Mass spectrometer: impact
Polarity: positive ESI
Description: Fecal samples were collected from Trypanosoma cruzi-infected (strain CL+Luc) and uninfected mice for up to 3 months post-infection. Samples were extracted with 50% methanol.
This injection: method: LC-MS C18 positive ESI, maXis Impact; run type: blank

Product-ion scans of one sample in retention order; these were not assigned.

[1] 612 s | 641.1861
(87.050 19.3) (175.137 14.9) (233.177 11.9) (351.219 12.0) (373.240 10.9) (388.245 11.0) (447.293 17.7) (467.322 12.1) (475.306 14.8) (475.811 13.0) (496.332 16.0) (505.337 10.9) (525.358 12.4) (542.261 11.7) (561.363 10.0) (621.420 10.1) (637.698 11.9) (638.434 16.0) (638.770 63.7) (639.099 32.3) (639.421 20.8) (641.188 100.0)

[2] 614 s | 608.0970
(81.036 63.4) (87.046 52.3) (117.094 99.4) (117.935 68.0) (175.135 52.9) (313.202 58.7) (331.211 45.3) (505.341 75.6) (604.421 83.7) (604.662 47.7) (605.401 100.0)

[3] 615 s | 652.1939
(99.083 7.5) (115.076 6.8) (117.094 16.9) (175.139 8.3) (226.956 9.0) (351.225 11.4) (389.255 7.3) (409.269 8.0) (438.295 13.2) (460.302 7.4) (467.313 9.7) (496.336 7.6) (496.829 8.1) (525.342 8.9) (554.376 7.4) (583.403 15.8) (612.404 9.1) (613.413 10.5) (621.415 7.9) (641.938 7.0) (649.430 9.1) (652.192 100.0)

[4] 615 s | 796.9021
(87.049 67.6) (115.080 70.2) (117.094 93.0) (157.125 100.0) (175.136 86.6) (313.203 69.8) (380.253 70.7) (389.256 61.0) (409.273 58.1) (447.295 81.2) (467.315 78.8) (467.810 60.5) (489.322 79.0) (496.327 66.1) (518.343 63.9) (547.362 65.4) (554.372 73.7) (621.420 57.3) (679.463 85.9) (737.496 63.4) (793.507 60.7) (794.534 68.6)

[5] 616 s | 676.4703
(99.084 19.0) (175.137 26.6) (389.255 15.0) (409.271 15.8) (438.293 26.2) (447.300 18.2) (467.316 28.7) (496.333 17.3) (496.832 19.2) (525.353 19.4) (554.874 15.9) (583.902 17.5) (641.432 18.4) (672.794 16.5) (673.125 41.6) (673.458 100.0) (673.707 65.6) (673.789 19.1) (673.957 67.2) (674.210 90.5) (674.461 49.2) (676.464 25.3)

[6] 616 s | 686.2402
(115.081 45.5) (117.096 100.0) (175.137 75.0) (313.202 50.3) (373.235 40.7) (381.236 43.5) (409.271 59.8) (409.770 41.6) (438.288 56.2) (447.299 51.7) (467.312 47.5) (467.819 39.3) (482.321 44.7) (496.331 72.2) (504.335 53.1) (505.334 51.4) (525.360 65.4) (525.864 41.3) (554.374 62.4) (621.425 39.6) (683.964 39.6) (684.468 78.4)

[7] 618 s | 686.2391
(108.090 53.6) (115.080 47.3) (117.096 100.0) (175.138 48.8) (177.116 42.1) (403.252 40.3) (409.273 57.3) (438.784 49.1) (460.302 40.0) (467.311 53.0) (467.817 47.9) (489.327 77.6) (496.334 57.0) (518.350 41.2) (525.350 43.0) (526.356 43.0) (541.364 39.7) (554.372 60.0) (562.370 40.0) (621.420 56.7) (684.456 46.7) (684.721 71.2)

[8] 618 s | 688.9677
(117.094 13.1) (175.138 8.6) (380.251 10.3) (409.269 9.3) (438.288 13.2) (447.292 9.0) (453.302 8.1) (467.314 8.5) (496.340 8.0) (505.335 8.8) (511.333 10.0) (525.851 8.7) (540.352 11.2) (554.366 11.5) (563.380 9.7) (570.371 8.0) (612.422 9.9) (673.461 8.7) (680.472 8.7) (685.484 8.1) (686.464 12.9) (688.967 100.0)

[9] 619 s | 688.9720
(117.095 21.0) (175.135 16.8) (389.254 15.6) (402.262 9.0) (409.270 15.9) (431.282 9.1) (438.295 9.9) (447.297 12.1) (460.808 9.6) (467.308 20.2) (467.814 10.0) (489.337 9.4) (490.321 9.0) (496.326 15.0) (505.337 9.5) (554.364 9.8) (612.916 8.7) (673.960 8.9) (686.447 8.2) (686.794 9.1) (687.462 26.2) (688.970 100.0)

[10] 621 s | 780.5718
(117.095 60.7) (175.136 51.3) (186.128 41.1) (380.250 57.1) (389.252 42.6) (409.271 60.0) (438.291 93.6) (438.791 45.1) (447.296 78.6) (467.311 100.0) (467.814 55.4) (496.332 87.0) (496.834 51.0) (505.336 52.2) (525.354 81.6) (525.852 51.9) (554.373 55.1) (563.381 48.9) (583.396 45.9) (621.420 67.3) (679.460 67.7) (737.501 68.4)

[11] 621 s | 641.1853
(87.049 10.6) (157.110 7.0) (388.246 7.4) (390.852 9.0) (402.260 8.1) (409.268 11.3) (435.963 6.4) (438.292 7.0) (446.285 6.5) (447.295 10.6) (475.317 6.6) (496.345 6.6) (525.356 6.4) (525.854 9.4) (554.378 8.3) (583.396 12.5) (612.413 8.6) (621.414 10.8) (637.422 8.4) (638.458 7.6) (639.416 7.1) (641.186 100.0)

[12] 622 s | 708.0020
(157.126 46.2) (175.136 62.7) (215.147 42.2) (380.747 48.6) (438.793 38.0) (447.295 42.9) (467.315 68.2) (496.333 43.9) (525.356 73.1) (526.348 51.4) (554.375 80.2) (641.440 48.8) (681.464 47.9) (688.470 61.3) (688.710 60.2) (688.976 47.4) (704.483 51.9) (704.970 48.6) (705.484 100.0) (705.799 39.4) (705.994 60.6) (706.475 59.2)

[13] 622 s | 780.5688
(117.095 65.2) (157.126 36.7) (175.137 55.4) (186.127 39.0) (380.247 45.6) (389.251 49.7) (409.270 82.2) (438.290 95.3) (447.294 73.5) (467.310 100.0) (467.816 46.9) (496.332 84.5) (496.834 43.7) (505.334 67.9) (525.352 85.0) (525.856 50.5) (554.377 59.0) (563.379 50.4) (583.394 41.9) (621.420 59.7) (679.460 47.8) (737.505 59.6)

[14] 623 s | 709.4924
(117.096 52.9) (157.125 40.3) (175.136 36.5) (233.178 38.7) (438.290 45.7) (467.311 50.1) (467.817 46.5) (525.349 60.9) (526.352 41.3) (554.369 38.9) (563.373 52.7) (583.393 46.1) (612.418 33.7) (670.450 50.5) (689.224 37.3) (705.995 48.5) (706.481 59.7) (706.805 57.5) (707.153 100.0) (707.481 84.8) (707.816 41.9) (709.494 41.5)

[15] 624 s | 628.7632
(117.095 3.3) (157.108 2.4) (158.969 4.4) (175.135 4.3) (186.130 3.5) (216.928 2.5) (226.950 4.0) (233.179 4.5) (389.246 2.8) (429.282 4.4) (496.324 3.1) (505.334 5.5) (525.367 3.2) (628.765 100.0)

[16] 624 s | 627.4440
(117.096 76.0) (158.968 88.0) (175.138 84.9) (186.121 38.7) (216.925 57.3) (226.953 92.4) (233.179 100.0) (299.057 51.6) (313.203 43.1) (331.213 51.6) (389.247 43.1) (409.267 44.0) (419.265 43.6) (447.292 38.2) (505.324 37.3) (612.417 56.9) (625.896 45.3)

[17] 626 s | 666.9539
(87.049 18.9) (117.097 10.2) (158.967 14.7) (175.137 16.8) (226.956 29.4) (409.263 9.2) (438.291 13.9) (439.289 8.8) (467.819 8.3) (468.291 8.9) (496.332 16.2) (496.828 10.5) (497.323 9.7) (505.339 17.4) (518.346 8.7) (525.348 10.0) (554.366 13.3) (623.410 9.3) (663.448 31.5) (663.707 9.2) (663.950 8.9) (666.954 100.0)

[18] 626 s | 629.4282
(117.096 7.3) (158.968 4.7) (175.135 9.1) (226.953 5.6) (233.179 7.6) (313.206 8.9) (389.253 5.0) (409.263 9.2) (438.795 5.7) (447.288 5.9) (467.308 11.9) (467.813 5.0) (525.350 4.7) (563.367 5.9) (621.417 14.0) (629.432 100.0)

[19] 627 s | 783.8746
(99.085 6.9) (117.095 11.9) (175.138 7.2) (186.128 8.0) (380.246 8.3) (389.252 9.4) (409.271 12.6) (438.290 13.9) (438.794 6.8) (447.293 12.0) (467.313 14.4) (496.332 13.4) (505.338 9.3) (525.354 12.8) (525.855 7.2) (554.376 9.1) (554.878 7.0) (583.394 7.5) (621.419 7.0) (679.461 8.0) (737.504 10.2) (783.876 100.0)

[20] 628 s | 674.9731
(87.049 41.4) (99.084 52.0) (117.095 99.7) (157.107 43.9) (175.137 46.9) (233.177 50.5) (313.203 46.4) (331.210 43.3) (377.254 42.5) (438.290 74.2) (438.790 61.4) (467.312 49.4) (496.331 49.2) (518.350 46.7) (525.355 45.3) (548.356 41.7) (583.398 66.4) (621.425 68.3) (667.420 43.3) (672.783 43.3) (673.133 45.8) (673.458 100.0)

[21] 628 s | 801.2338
(87.048 24.5) (99.085 23.2) (117.095 40.3) (175.137 36.5) (233.177 25.5) (409.267 26.6) (438.291 37.1) (467.309 34.0) (496.332 29.9) (496.834 20.3) (525.352 25.9) (554.372 23.5) (621.421 21.5) (737.497 27.2) (783.539 30.2) (783.878 29.9) (795.544 38.1) (798.221 75.9) (798.552 100.0) (798.886 89.9) (799.223 31.0) (799.552 25.0)

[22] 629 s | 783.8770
(117.096 6.9) (157.126 5.8) (175.136 8.6) (389.253 7.7) (409.270 12.9) (438.293 14.0) (438.793 6.8) (447.296 9.5) (467.311 13.6) (467.813 9.2) (496.333 15.0) (496.834 7.2) (505.338 6.8) (525.354 10.3) (525.856 6.3) (554.373 7.1) (554.880 6.0) (563.379 8.3) (621.418 5.9) (679.463 8.3) (737.505 9.9) (783.876 100.0)

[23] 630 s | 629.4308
(117.096 13.0) (157.118 4.3) (158.970 3.9) (175.136 7.4) (226.951 8.3) (233.180 4.0) (313.203 4.0) (331.206 5.1) (389.251 8.2) (408.257 5.5) (438.289 6.7) (447.290 6.7) (467.319 5.5) (467.810 5.9) (505.333 4.0) (525.355 4.1) (525.861 3.9) (563.371 6.6) (621.422 7.5) (629.431 100.0)

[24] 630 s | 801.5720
(115.081 32.2) (117.095 32.9) (175.137 56.4) (438.293 61.1) (447.294 31.8) (467.313 40.6) (496.333 43.0) (505.331 37.0) (525.351 34.0) (554.367 34.8) (554.876 29.1) (583.399 38.5) (612.417 30.4) (621.414 33.2) (679.460 34.8) (783.543 32.9) (783.875 32.1) (795.540 52.8) (798.217 92.2) (798.551 100.0) (798.883 60.2) (799.212 35.6)

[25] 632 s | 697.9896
(87.049 75.0) (117.096 100.0) (157.127 44.8) (175.136 70.6) (186.126 38.5) (233.178 37.4) (409.270 49.6) (438.290 68.9) (446.288 46.1) (447.293 61.5) (467.310 54.8) (496.337 81.1) (504.337 38.0) (505.336 49.6) (525.351 52.2) (533.350 40.6) (563.375 51.3) (583.388 60.4) (612.411 48.0) (677.454 75.2) (679.458 43.5) (695.456 42.8)

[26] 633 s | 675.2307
(117.095 55.9) (151.090 45.6) (157.126 41.4) (175.136 52.9) (380.249 55.7) (389.255 58.2) (409.271 81.1) (415.941 38.6) (438.793 36.4) (439.286 35.9) (447.297 39.7) (467.315 48.1) (496.334 39.7) (525.362 56.5) (554.375 52.1) (583.389 43.3) (609.389 35.5) (612.419 53.4) (635.419 40.6) (672.448 38.9) (673.460 49.4) (673.713 100.0)

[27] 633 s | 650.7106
(117.095 10.0) (175.139 12.4) (380.247 11.4) (389.251 8.4) (409.273 13.5) (438.293 10.4) (467.314 9.7) (467.812 7.8) (496.328 10.5) (505.334 8.2) (525.859 9.9) (554.376 18.0) (555.383 8.4) (583.399 15.7) (621.420 8.6) (628.760 8.0) (647.437 34.4) (647.774 16.6) (648.109 58.9) (648.443 100.0) (648.778 40.1) (649.116 26.8)

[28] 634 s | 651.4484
(117.095 8.6) (380.244 7.5) (409.272 8.0) (438.291 11.6) (447.295 9.0) (467.314 8.3) (467.811 8.6) (496.333 17.9) (511.336 8.5) (525.359 13.4) (554.370 16.0) (554.877 8.9) (583.390 6.2) (621.414 7.3) (628.763 6.9) (648.112 76.0) (648.372 6.3) (648.444 100.0) (648.776 46.2) (649.115 29.3) (649.451 12.3) (651.444 71.6)

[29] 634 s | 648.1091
(117.095 17.3) (175.136 12.8) (186.127 7.6) (380.250 9.0) (389.255 9.7) (409.271 10.0) (429.281 7.8) (438.287 9.5) (447.293 10.7) (467.311 11.8) (487.330 7.4) (496.332 12.0) (525.356 18.8) (583.395 8.3) (583.903 10.7) (612.413 7.4) (621.420 11.3) (644.694 16.4) (644.941 12.4) (645.189 9.2) (646.430 16.4) (648.110 100.0)

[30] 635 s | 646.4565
(117.095 97.4) (157.125 38.0) (175.136 50.1) (233.179 50.1) (313.202 43.8) (371.244 52.7) (380.250 59.7) (380.751 69.1) (389.256 37.5) (409.267 48.4) (429.286 38.3) (438.792 50.7) (447.297 40.6) (467.318 48.4) (496.333 83.6) (525.356 60.3) (525.852 40.6) (621.415 53.9) (643.443 45.8) (643.778 61.7) (644.442 97.7) (644.692 100.0)

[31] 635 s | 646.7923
(115.081 32.7) (117.095 100.0) (157.108 33.7) (175.136 29.2) (233.177 27.5) (351.232 23.6) (380.246 42.9) (389.251 31.4) (409.267 29.3) (438.291 66.4) (438.794 28.2) (447.295 27.0) (467.311 31.6) (496.330 35.5) (496.833 40.6) (525.349 54.6) (525.865 22.8) (583.901 24.9) (644.439 43.2) (644.686 47.2) (644.947 72.9) (645.184 23.2)

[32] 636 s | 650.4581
(117.095 5.0) (380.247 4.3) (389.248 5.7) (429.292 4.4) (438.291 5.6) (438.792 4.3) (467.308 6.2) (467.809 5.3) (496.332 7.7) (496.839 4.7) (505.340 4.6) (525.355 5.7) (554.378 4.8) (612.422 4.2) (612.917 4.3) (621.422 7.0) (646.940 4.8) (647.436 26.8) (647.772 14.6) (648.111 100.0) (648.443 96.6) (648.780 57.6)

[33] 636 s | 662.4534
(117.095 32.9) (157.126 15.4) (373.237 14.5) (375.235 18.2) (380.248 19.4) (402.263 22.0) (409.268 17.4) (438.289 30.2) (439.276 15.9) (447.292 24.1) (467.313 24.6) (467.819 17.3) (496.330 15.9) (505.342 15.0) (525.353 27.0) (525.859 20.0) (547.372 18.8) (554.376 23.3) (576.380 20.7) (583.397 23.5) (583.897 19.6) (662.451 100.0)

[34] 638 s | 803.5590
(117.095 14.2) (157.126 11.9) (233.179 12.7) (380.248 12.9) (389.254 12.5) (409.271 14.5) (409.774 13.5) (438.290 20.7) (447.296 16.2) (467.311 27.3) (467.814 15.9) (496.331 17.8) (496.838 10.8) (505.336 10.9) (525.354 25.8) (554.370 14.6) (583.392 11.8) (612.419 11.1) (621.423 15.3) (679.459 12.5) (795.542 13.8) (803.561 100.0)

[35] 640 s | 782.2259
(87.048 63.2) (115.080 54.2) (117.096 95.1) (157.129 45.9) (175.137 100.0) (186.129 48.9) (380.254 58.9) (389.253 57.9) (409.267 48.3) (438.294 93.0) (438.794 64.9) (447.291 66.4) (467.311 65.5) (496.334 45.9) (505.334 55.1) (525.357 76.8) (525.858 65.1) (554.376 57.9) (563.381 83.6) (583.400 51.9) (679.458 48.7) (737.501 61.9)

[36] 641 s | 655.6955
(157.120 8.8) (175.141 8.2) (216.926 11.3) (226.955 10.4) (388.238 9.5) (389.251 8.4) (409.776 7.1) (417.268 11.7) (438.291 15.0) (446.283 7.6) (447.275 7.3) (467.815 8.1) (496.343 9.5) (525.361 7.9) (563.378 8.3) (591.394 7.7) (621.413 9.7) (651.951 25.3) (652.199 52.5) (652.449 23.1) (652.700 16.6) (655.694 100.0)

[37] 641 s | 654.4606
(226.955 6.8) (389.258 5.1) (405.250 5.9) (409.274 4.8) (424.779 4.9) (431.282 7.1) (447.293 6.5) (496.333 7.0) (505.331 5.5) (518.339 5.1) (540.327 4.8) (583.399 5.8) (591.390 5.9) (641.432 4.8) (649.946 5.2) (651.448 68.5) (651.699 100.0) (651.949 72.5) (652.199 54.9) (652.448 29.2) (652.650 4.8) (652.700 9.2)

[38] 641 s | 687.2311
(87.049 96.7) (108.093 44.3) (115.078 80.3) (117.094 92.1) (175.135 51.8) (226.957 47.5) (233.176 49.8) (395.255 49.5) (409.269 100.0) (419.265 44.6) (438.288 72.1) (447.295 72.5) (467.313 50.1) (482.316 46.9) (496.332 61.6) (505.334 67.2) (518.348 60.4) (525.855 70.8) (540.357 63.3) (612.427 44.9) (666.707 47.2) (679.464 50.1)

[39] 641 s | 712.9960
(89.066 11.2) (117.094 31.8) (157.125 15.5) (175.138 17.3) (233.179 10.9) (389.252 13.2) (438.794 12.4) (489.327 16.9) (511.840 10.6) (525.363 18.0) (692.478 10.9) (698.973 11.3) (699.487 19.2) (709.496 20.1) (709.749 30.7) (709.983 59.9) (710.182 11.9) (710.235 100.0) (710.487 53.6) (710.737 65.9) (710.985 23.5) (711.484 60.8)

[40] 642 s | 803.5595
(117.095 11.9) (175.137 14.7) (186.127 10.0) (380.248 11.6) (389.254 11.4) (409.271 20.6) (438.292 18.9) (447.296 16.4) (467.313 21.2) (467.814 10.0) (496.335 22.1) (496.834 11.1) (505.338 10.8) (525.353 19.1) (554.375 12.8) (563.375 11.4) (583.396 11.0) (621.421 10.8) (679.465 10.5) (737.502 14.3) (795.547 14.5) (803.558 100.0)

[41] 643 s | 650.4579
(409.271 4.4) (447.295 4.9) (467.313 6.2) (467.817 4.1) (496.329 4.6) (525.356 4.4) (554.374 4.8) (563.379 4.1) (583.394 5.1) (612.416 4.6) (646.931 4.1) (647.434 31.0) (647.763 25.7) (648.111 97.7) (648.443 100.0) (648.781 59.8)

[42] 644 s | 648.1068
(87.048 5.9) (117.095 14.1) (186.129 6.5) (380.250 7.5) (409.269 9.1) (438.290 15.7) (447.295 12.8) (467.313 9.7) (496.326 6.4) (496.828 6.2) (505.333 8.3) (525.356 8.5) (525.852 6.1) (563.374 7.1) (583.392 8.4) (621.424 9.0) (644.690 13.7) (644.944 11.9) (645.189 9.4) (645.434 7.2) (646.438 7.9) (648.109 100.0)

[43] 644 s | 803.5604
(99.084 10.2) (117.095 16.2) (186.128 11.8) (380.251 13.1) (389.254 10.2) (409.270 14.7) (409.775 10.2) (438.290 18.2) (438.793 11.0) (447.295 13.6) (467.312 17.9) (467.816 14.7) (496.333 17.7) (496.835 12.3) (525.352 17.4) (554.374 16.0) (583.392 15.5) (612.420 9.1) (679.455 10.7) (737.505 14.8) (795.544 10.6) (803.558 100.0)

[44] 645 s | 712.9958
(117.096 15.4) (157.126 18.9) (175.137 36.4) (233.178 18.1) (409.274 18.5) (447.291 16.6) (460.307 16.4) (505.339 22.5) (518.348 16.3) (525.358 17.4) (563.373 16.0) (591.388 16.6) (699.234 16.1) (709.482 38.5) (709.744 44.9) (709.991 100.0) (710.235 80.0) (710.489 78.5) (710.739 39.4) (710.977 18.6) (711.236 17.3) (711.482 53.7)

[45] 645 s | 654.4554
(117.096 4.4) (226.956 11.6) (409.271 4.9) (438.289 4.4) (445.775 4.3) (467.306 4.5) (467.807 4.4) (475.308 4.7) (496.330 12.2) (496.832 6.4) (504.333 5.3) (554.379 6.5) (562.369 5.6) (583.393 4.3) (591.398 6.1) (651.447 79.2) (651.698 100.0) (651.947 78.4) (652.134 4.2) (652.200 59.7) (652.449 28.6) (652.710 5.2)

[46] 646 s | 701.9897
(115.079 11.9) (117.095 13.3) (175.136 11.9) (226.954 27.9) (380.249 9.7) (389.255 12.1) (438.293 10.2) (496.327 10.1) (496.835 11.5) (505.333 9.9) (525.354 9.6) (554.383 8.7) (583.391 8.7) (688.225 9.5) (698.457 31.8) (698.966 82.7) (699.229 93.8) (699.477 100.0) (699.732 37.0) (699.978 39.6) (700.234 24.6) (700.470 11.8)

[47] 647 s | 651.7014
(226.955 9.5) (380.250 10.7) (389.252 9.5) (409.270 15.6) (438.290 21.3) (446.293 10.2) (467.315 11.7) (496.331 12.8) (505.338 12.1) (525.350 13.3) (525.859 11.1) (554.385 16.6) (583.395 14.8) (583.896 9.9) (612.422 10.2) (621.420 13.5) (648.109 38.9) (648.445 95.1) (648.779 63.1) (649.114 32.2) (649.447 18.0) (651.700 100.0)

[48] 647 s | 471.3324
(175.038 6.0) (240.919 4.9) (469.390 6.6) (471.334 100.0)

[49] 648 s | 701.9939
(115.080 8.5) (117.095 21.1) (158.969 9.4) (226.954 30.1) (371.244 8.8) (409.267 8.5) (438.287 8.5) (460.310 9.1) (467.314 13.2) (475.307 9.6) (490.325 8.6) (496.338 12.9) (554.880 8.5) (621.420 8.5) (679.455 10.4) (698.459 37.7) (698.974 78.9) (699.228 80.2) (699.479 100.0) (699.728 66.8) (699.982 42.2) (700.219 10.8)

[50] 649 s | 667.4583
(87.050 6.2) (117.096 16.5) (158.968 6.4) (175.137 12.0) (226.955 11.2) (351.232 5.4) (389.256 8.6) (409.267 5.3) (410.264 4.9) (438.294 7.4) (447.293 7.2) (468.306 5.4) (496.331 9.3) (496.837 6.3) (505.336 5.6) (525.348 7.2) (554.381 5.9) (554.875 6.4) (621.426 4.9) (641.451 5.1) (665.958 6.2) (667.458 100.0)

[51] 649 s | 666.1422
(87.049 38.3) (117.096 100.0) (158.970 26.7) (175.136 73.8) (226.956 59.2) (233.175 35.1) (409.272 28.6) (429.282 30.6) (438.295 28.2) (447.293 42.6) (496.331 34.9) (496.839 33.3) (505.338 27.2) (525.355 29.4) (526.348 37.9) (554.377 30.6) (563.377 26.9) (583.392 33.6) (662.698 83.8) (662.955 51.7) (663.212 58.7) (663.458 58.2)

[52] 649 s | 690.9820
(117.095 9.2) (175.137 10.5) (226.955 14.6) (233.176 7.0) (389.254 10.8) (467.814 7.7) (519.327 9.9) (540.870 7.3) (563.371 7.1) (583.908 6.4) (612.930 6.5) (667.464 12.5) (667.793 10.7) (668.130 8.2) (687.973 63.6) (688.220 83.9) (688.394 7.0) (688.474 100.0) (688.724 62.4) (688.975 33.5) (689.222 27.6) (689.448 23.6)

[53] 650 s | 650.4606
(313.204 7.0) (371.245 7.1) (380.249 9.1) (409.270 10.0) (438.292 20.5) (467.311 10.0) (467.815 7.3) (496.333 10.7) (496.836 9.3) (525.349 10.6) (525.856 8.9) (526.356 7.0) (554.371 10.7) (583.392 9.0) (583.900 7.1) (612.417 9.8) (641.438 7.7) (647.429 58.3) (647.763 54.6) (648.111 92.5) (648.443 100.0) (648.776 46.5)

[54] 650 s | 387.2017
(184.892 5.6) (341.200 26.4) (385.262 28.6) (387.199 100.0)

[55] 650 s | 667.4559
(87.047 10.8) (117.096 13.9) (175.138 8.9) (186.127 8.4) (226.957 5.4) (233.179 8.8) (273.187 5.0) (342.229 4.4) (371.240 6.8) (380.247 6.6) (409.269 8.2) (438.292 7.5) (447.290 7.6) (448.298 4.5) (467.309 6.1) (496.332 4.7) (525.859 6.5) (526.343 4.5) (612.418 5.5) (621.419 4.4) (665.947 4.5) (667.456 100.0)

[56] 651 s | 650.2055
(117.097 22.7) (216.930 9.6) (380.248 14.9) (409.267 23.6) (438.291 34.8) (447.295 16.2) (467.308 15.6) (467.822 10.4) (496.334 21.5) (496.835 14.3) (525.353 25.3) (525.851 15.3) (554.378 16.2) (554.875 15.8) (563.378 10.8) (583.393 11.8) (612.415 15.4) (646.929 13.9) (647.429 87.1) (647.758 69.0) (648.105 100.0) (648.442 99.6)

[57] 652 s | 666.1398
(87.048 66.3) (117.095 100.0) (158.968 32.0) (175.137 52.2) (186.127 33.4) (226.954 99.3) (233.178 31.1) (313.202 39.3) (331.216 33.1) (380.248 32.9) (389.255 31.3) (438.791 35.0) (447.293 58.3) (467.312 60.0) (496.338 33.1) (525.354 37.7) (583.387 35.5) (613.421 41.4) (621.425 52.6) (662.711 71.2) (662.956 85.8) (663.454 59.3)

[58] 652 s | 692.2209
(99.084 12.0) (115.080 17.8) (216.927 10.7) (226.955 17.5) (409.269 12.2) (438.288 19.1) (446.289 10.0) (467.309 16.5) (519.330 10.8) (612.419 10.5) (667.457 34.9) (667.791 35.0) (668.127 20.8) (668.462 11.1) (679.457 10.8) (688.472 38.0) (688.718 57.5) (688.971 42.6) (689.222 11.4) (689.449 24.8) (690.446 18.4) (692.219 100.0)

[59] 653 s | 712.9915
(115.083 33.8) (117.096 43.6) (157.126 22.4) (389.248 22.4) (431.282 22.0) (438.288 20.5) (447.294 28.8) (460.295 21.4) (496.328 32.8) (554.378 29.0) (563.371 22.7) (583.390 31.6) (612.927 23.5) (692.474 24.3) (709.491 29.5) (709.747 72.2) (709.996 100.0) (710.238 72.9) (710.489 57.5) (710.734 28.6) (710.982 20.5) (711.479 28.5)

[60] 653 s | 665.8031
(87.049 100.0) (99.084 33.0) (117.096 77.4) (175.136 79.6) (226.956 78.2) (233.176 44.0) (313.204 39.0) (389.253 52.9) (409.267 36.1) (409.771 36.5) (438.293 54.2) (447.293 70.8) (467.313 53.8) (496.338 34.1) (554.371 34.5) (555.372 35.6) (563.378 36.1) (583.391 33.9) (621.424 53.4) (662.700 79.1) (662.954 86.1) (663.443 34.8)

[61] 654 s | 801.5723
(99.084 52.4) (117.096 98.0) (157.126 43.7) (175.136 64.1) (186.130 66.7) (380.245 46.0) (409.269 79.2) (438.288 79.2) (438.792 61.6) (447.293 47.1) (467.310 62.0) (496.328 100.0) (505.334 46.9) (525.354 99.2) (525.854 50.9) (554.378 48.2) (563.379 52.5) (583.397 62.9) (621.420 53.0) (679.456 52.2) (737.505 85.2) (795.543 62.1)

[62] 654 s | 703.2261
(117.095 13.7) (226.954 31.4) (233.182 9.9) (371.245 9.4) (438.291 11.9) (438.791 9.7) (447.299 11.5) (467.316 11.2) (525.349 9.7) (525.863 9.8) (554.368 10.7) (570.374 8.5) (576.389 11.9) (583.393 10.4) (612.416 8.2) (621.423 8.5) (653.417 8.2) (688.223 12.2) (699.479 17.0) (699.731 14.6) (699.974 31.1) (703.226 100.0)

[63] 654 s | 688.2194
(99.085 8.0) (108.091 9.0) (226.956 9.0) (371.249 8.4) (395.755 8.3) (409.265 11.1) (438.289 12.6) (447.297 10.4) (467.316 8.0) (482.317 8.2) (496.332 12.9) (511.338 10.4) (525.348 9.8) (563.382 8.9) (569.376 9.1) (612.418 9.5) (621.424 11.8) (641.435 8.8) (667.458 9.1) (686.118 15.1) (686.463 17.0) (688.221 100.0)
